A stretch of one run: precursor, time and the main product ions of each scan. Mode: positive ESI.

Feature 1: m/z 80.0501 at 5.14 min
strong (>30%): 53.0029 80.0501
medium (5-30%): 53.9981
weak (<5%): 67.9898

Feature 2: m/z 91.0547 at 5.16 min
strong (>30%): 88.0047 89.0024 91.0544
medium (5-30%): 57.9356 59.9307 65.0393 75.9358

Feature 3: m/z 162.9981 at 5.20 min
strong (>30%): 80.9456 116.9664 139.9822
medium (5-30%): 97.0079 98.9563 133.0080 135.0241 145.0078 151.0182
weak (<5%): 121.0651 123.0232 125.0024 137.0394

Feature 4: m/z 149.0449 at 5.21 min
strong (>30%): 73.0475 91.0578 93.0371 121.0285 149.0448
medium (5-30%): 62.0727 65.0390 75.0265 78.1036 104.8741 121.0387 133.0141

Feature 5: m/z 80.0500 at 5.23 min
strong (>30%): 53.0029 80.0500
medium (5-30%): 53.9981
weak (<5%): 64.7705

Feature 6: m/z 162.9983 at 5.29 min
strong (>30%): 116.9664 139.9822
medium (5-30%): 80.9456 97.0080 98.9561 121.0653 133.0075 145.0075 151.0180
weak (<5%): 105.0707 135.0233 135.0805

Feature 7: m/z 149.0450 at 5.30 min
strong (>30%): 73.0473 75.0266 91.0578 93.0373 121.0286 149.0450
medium (5-30%): 65.0391 121.0376

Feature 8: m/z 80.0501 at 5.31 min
strong (>30%): 53.0029 80.0500
medium (5-30%): 53.9981
weak (<5%): 73.0686

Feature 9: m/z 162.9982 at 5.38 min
strong (>30%): 80.9456 116.9664 139.9823
medium (5-30%): 97.0081 98.9563 135.0228 145.0081 151.0184
weak (<5%): 121.0645 123.0801 125.0024 133.0078 135.0791 137.0389

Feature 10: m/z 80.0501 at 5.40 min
strong (>30%): 53.0029 80.0501
medium (5-30%): 53.9981
weak (<5%): 60.9134

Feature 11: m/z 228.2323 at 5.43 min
strong (>30%): 228.2321
medium (5-30%): 154.9822 199.0083 222.9424
weak (<5%): 57.0705 116.1067 126.8394 133.9839 142.9818 143.0534 153.9858 168.9972 174.0107 180.9970 198.0118

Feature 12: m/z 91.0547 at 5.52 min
strong (>30%): 88.0048 89.0022 91.0544
medium (5-30%): 57.9354 59.9309 65.0392
weak (<5%): 55.0421 73.0475 74.9379 75.9360 76.9956

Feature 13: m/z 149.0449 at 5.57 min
strong (>30%): 73.0472 91.0578 93.0373 121.0287 149.0446
medium (5-30%): 65.0393 75.0268 84.9727 121.0384

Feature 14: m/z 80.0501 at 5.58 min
strong (>30%): 53.0029 80.0500
medium (5-30%): 53.9980
weak (<5%): 51.9814 52.0189

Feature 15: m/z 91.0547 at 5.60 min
strong (>30%): 88.0047 89.0024 91.0544
medium (5-30%): 57.9355 59.9310 65.0392 73.0474 76.9956
weak (<5%): 55.0423 75.9361

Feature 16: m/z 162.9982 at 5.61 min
strong (>30%): 80.9456 116.9664 139.9822
medium (5-30%): 97.0078 98.9562 135.0230 145.0077 151.0179
weak (<5%): 85.1121 121.0655 125.0031 135.0808

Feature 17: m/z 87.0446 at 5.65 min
strong (>30%): 56.9655 69.0705 87.0446
medium (5-30%): 53.0029 55.0549 59.0499 84.0155

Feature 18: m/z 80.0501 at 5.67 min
strong (>30%): 53.0029 80.0500
medium (5-30%): 53.9980
weak (<5%): 59.3480 61.1133

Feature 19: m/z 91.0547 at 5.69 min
strong (>30%): 88.0046 89.0024 91.0546
medium (5-30%): 57.9354 59.9308 65.0394
weak (<5%): 58.9332 72.9371 84.9462

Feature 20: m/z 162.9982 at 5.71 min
strong (>30%): 116.9664 139.9822
medium (5-30%): 80.9456 97.0082 98.9560 133.0074 145.0072 151.0181
weak (<5%): 105.0332 121.0647 135.0227 137.0391

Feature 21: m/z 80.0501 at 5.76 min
strong (>30%): 53.0029 80.0500
medium (5-30%): 53.9981

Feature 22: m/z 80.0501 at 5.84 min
strong (>30%): 53.0029 80.0500
medium (5-30%): 53.9982
weak (<5%): 62.7523 73.7303

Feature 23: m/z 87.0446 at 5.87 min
strong (>30%): 56.9655 69.0705 87.0445
medium (5-30%): 53.0028 55.0549 59.0499 84.0156

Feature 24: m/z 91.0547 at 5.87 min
strong (>30%): 88.0047 89.0023 91.0543
medium (5-30%): 57.9355 59.9310 65.0392 76.9958
weak (<5%): 74.9382 75.9362

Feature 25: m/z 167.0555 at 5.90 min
strong (>30%): 167.0554
medium (5-30%): 65.9183 65.9958 162.8098

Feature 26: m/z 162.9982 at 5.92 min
strong (>30%): 116.9664 139.9823
medium (5-30%): 80.9455 97.0079 98.9560 145.0074 151.0185
weak (<5%): 123.0806 133.0073 135.0226 135.0808 137.0399

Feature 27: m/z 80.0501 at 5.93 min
strong (>30%): 53.0029 80.0500
medium (5-30%): 53.9982
weak (<5%): 50.2685 64.8032

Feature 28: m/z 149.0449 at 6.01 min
strong (>30%): 73.0474 91.0578 93.0374 121.0285 149.0446
medium (5-30%): 65.0390 75.0267 115.9698 121.0379

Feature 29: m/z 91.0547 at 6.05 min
strong (>30%): 88.0048 89.0024 91.0545
medium (5-30%): 57.9355 59.9309 65.0393
weak (<5%): 74.9384 75.9359 76.9959

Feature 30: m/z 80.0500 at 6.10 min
strong (>30%): 53.0029 80.0500
medium (5-30%): 53.9980
weak (<5%): 55.2597 67.1531

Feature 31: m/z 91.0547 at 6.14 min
strong (>30%): 88.0047 89.0024 91.0546
medium (5-30%): 57.9356 59.9309 65.0391 75.9360
weak (<5%): 55.0423 78.9996

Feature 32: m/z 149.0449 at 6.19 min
strong (>30%): 73.0475 91.0578 93.0373 121.0285 149.0447
medium (5-30%): 53.9512 65.0393 75.0268 110.9201 115.9697 121.0387

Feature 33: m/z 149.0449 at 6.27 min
strong (>30%): 73.0475 91.0578 93.0373 121.0285 149.0447
medium (5-30%): 65.0391 75.0265 97.8878

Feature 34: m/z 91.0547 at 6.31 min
strong (>30%): 88.0047 89.0024 91.0545
medium (5-30%): 57.9355 59.9308 65.0392
weak (<5%): 79.8752 84.9458

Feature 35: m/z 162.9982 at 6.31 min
strong (>30%): 116.9663 139.9821
medium (5-30%): 80.9455 97.0078 98.9560 121.0649 125.0027 145.0075 151.0184
weak (<5%): 82.0979 85.9281 113.8847 133.0071 135.0238 135.0801

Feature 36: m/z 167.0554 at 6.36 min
strong (>30%): 62.9450 107.0857 121.1029 167.0552

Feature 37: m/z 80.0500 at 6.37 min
strong (>30%): 53.0029 80.0500
medium (5-30%): 53.9982
weak (<5%): 76.9335

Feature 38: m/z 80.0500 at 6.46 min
strong (>30%): 53.0029 80.0501
medium (5-30%): 53.9980
weak (<5%): 58.9548 70.0532

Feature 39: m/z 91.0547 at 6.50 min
strong (>30%): 88.0047 89.0023 91.0545
medium (5-30%): 57.9355 59.9308 65.0391 84.9460
weak (<5%): 75.9360

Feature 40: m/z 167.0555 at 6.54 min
strong (>30%): 79.0548 93.0702 135.0437 139.1231 149.0119 167.0553

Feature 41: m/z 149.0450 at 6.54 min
strong (>30%): 73.0473 75.0267 91.0578 93.0373 121.0288 149.0452
medium (5-30%): 65.0392 114.0738

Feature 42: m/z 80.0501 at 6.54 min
strong (>30%): 53.0028 80.0500
medium (5-30%): 53.9981
weak (<5%): 77.8189

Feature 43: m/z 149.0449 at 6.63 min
strong (>30%): 73.0473 91.0579 93.0373 121.0285 149.0446
medium (5-30%): 65.0392 75.0266 121.0383 135.9137

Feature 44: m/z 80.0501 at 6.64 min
strong (>30%): 53.0029 80.0500
medium (5-30%): 53.9981
weak (<5%): 56.0248

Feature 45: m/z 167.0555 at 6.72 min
strong (>30%): 167.0547
medium (5-30%): 84.8954 88.9139

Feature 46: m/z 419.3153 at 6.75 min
strong (>30%): 57.0705 71.0861 85.1017 149.0233

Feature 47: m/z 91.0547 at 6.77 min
strong (>30%): 88.0047 89.0023 91.0544
medium (5-30%): 57.9355 59.9309 65.0393 75.9359
weak (<5%): 76.9958

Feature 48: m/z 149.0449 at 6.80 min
strong (>30%): 73.0473 91.0579 93.0375 121.0285 149.0443
medium (5-30%): 65.0391 74.9277 75.0266 79.1106 121.0386

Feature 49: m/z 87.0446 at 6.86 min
strong (>30%): 56.9655 69.0705 87.0446
medium (5-30%): 53.0029 55.0549 59.0498 84.0153
weak (<5%): 67.0548

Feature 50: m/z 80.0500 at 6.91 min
strong (>30%): 53.0029 80.0500
medium (5-30%): 53.9981
weak (<5%): 74.9579

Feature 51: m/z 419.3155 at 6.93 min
strong (>30%): 57.0706 71.0862 85.1017 149.0234
weak (<5%): 117.0145 303.3279

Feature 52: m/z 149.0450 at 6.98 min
strong (>30%): 73.0474 91.0578 93.0373 121.0288 149.0451
medium (5-30%): 65.0392 75.0267 80.0004 97.9679

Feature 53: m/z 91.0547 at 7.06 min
strong (>30%): 88.0047 89.0024 91.0545
medium (5-30%): 57.9356 59.9310 65.0392 75.9359 76.9957
weak (<5%): 74.9381

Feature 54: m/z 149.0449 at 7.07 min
strong (>30%): 73.0473 91.0578 93.0375 121.0288 149.0445
medium (5-30%): 64.0685 65.0392 75.0267 92.8661 99.8594 126.8820

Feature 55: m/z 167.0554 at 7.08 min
strong (>30%): 69.0702 77.9001 77.9926 79.0548 101.0315 104.0765 107.0855 121.1013 127.8696 139.1233 167.0557

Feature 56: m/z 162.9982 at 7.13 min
strong (>30%): 116.9663 139.9821
medium (5-30%): 80.9455 97.0079 98.9559 105.0337 133.0080 135.0226 145.0072 151.0182
weak (<5%): 117.8475 119.0270 121.0652 140.0752

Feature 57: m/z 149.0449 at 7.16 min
strong (>30%): 73.0474 91.0579 93.0372 121.0290 149.0448
medium (5-30%): 55.9089 65.0391 75.0266 76.0485 114.9374 137.9416

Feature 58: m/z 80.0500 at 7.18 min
strong (>30%): 53.0029 80.0500
medium (5-30%): 53.9981
weak (<5%): 51.9025 53.0394

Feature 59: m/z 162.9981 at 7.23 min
strong (>30%): 116.9665 139.9823
medium (5-30%): 57.0706 80.9456 97.0079 98.9560 105.0340 121.0651 145.0077 151.0183
weak (<5%): 59.9374 123.0812 133.0073 135.0244

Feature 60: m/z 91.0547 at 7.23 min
strong (>30%): 57.9355 88.0047 89.0023 91.0545
medium (5-30%): 59.9309 65.0393 76.9337

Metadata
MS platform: Q Exactive HF
Preparation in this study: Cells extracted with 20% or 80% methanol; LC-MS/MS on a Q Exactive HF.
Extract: 20% methanol
Medium: LB
Run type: medium control
Project: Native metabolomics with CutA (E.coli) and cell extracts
